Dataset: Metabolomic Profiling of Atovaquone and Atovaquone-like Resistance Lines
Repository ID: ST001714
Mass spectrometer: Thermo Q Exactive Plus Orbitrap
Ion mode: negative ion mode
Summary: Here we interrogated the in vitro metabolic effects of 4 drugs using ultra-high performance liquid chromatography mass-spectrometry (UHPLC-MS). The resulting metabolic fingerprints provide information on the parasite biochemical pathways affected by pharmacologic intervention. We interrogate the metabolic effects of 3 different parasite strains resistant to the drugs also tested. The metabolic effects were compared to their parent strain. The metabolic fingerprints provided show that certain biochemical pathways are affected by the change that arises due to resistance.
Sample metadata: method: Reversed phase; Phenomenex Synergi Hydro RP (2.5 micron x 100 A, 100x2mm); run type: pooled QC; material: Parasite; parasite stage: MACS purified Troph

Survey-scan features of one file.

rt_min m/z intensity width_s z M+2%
13.15 181.098 1.0e5 18 - -
13.15 178.973 9.6e4 21 - -
13.16 171.028 9.6e4 26 - -
13.17 151.061 1.7e5 150 - -
13.18 266.213 1.6e5 13 1 -
13.19 275.089 3.8e5 7 1 -
13.19 189.077 3.8e5 25 1 9
13.19 401.339 1.3e5 16 1 -
13.19 165.056 1.1e5 8 - -
13.20 128.018 5.7e5 7 1 5
13.22 473.135 2.5e5 7 1 -
13.22 468.247 1.9e5 7 1 -
13.23 141.056 4.9e5 15 1 -
13.23 170.052 2.1e5 25 - -
13.23 345.276 1.5e5 46 - -
13.23 163.025 1.2e5 17 - -
13.24 265.083 7.2e5 6 1 -
13.24 246.171 5.0e5 45 - -
13.24 127.001 4.2e5 26 - -
13.24 129.092 2.8e5 10 - -
13.24 155.033 1.9e5 24 - -
13.24 204.124 1.7e5 57 - -
13.24 279.083 1.1e5 21 - -
13.25 413.205 1.1e5 7 - -
13.27 223.020 5.6e5 23 1 -
13.27 157.051 2.8e5 9 1 -
13.28 168.067 2.5e5 25 1 -
13.28 202.988 2.2e5 29 - -
13.28 427.129 9.9e4 7 - -
13.29 231.179 1.9e5 19 - -
13.29 240.124 1.1e5 31 - -
13.31 216.160 1.3e5 34 - -
13.33 296.999 5.5e5 7 1 -
13.33 175.098 2.4e5 21 - -
13.33 199.007 2.2e5 7 - -
13.33 149.009 1.8e5 9 - -
13.33 117.019 1.8e5 33 - -
13.33 142.087 1.2e5 38 - -
13.33 153.016 1.0e5 24 - -
13.33 241.192 9.6e4 16 - -
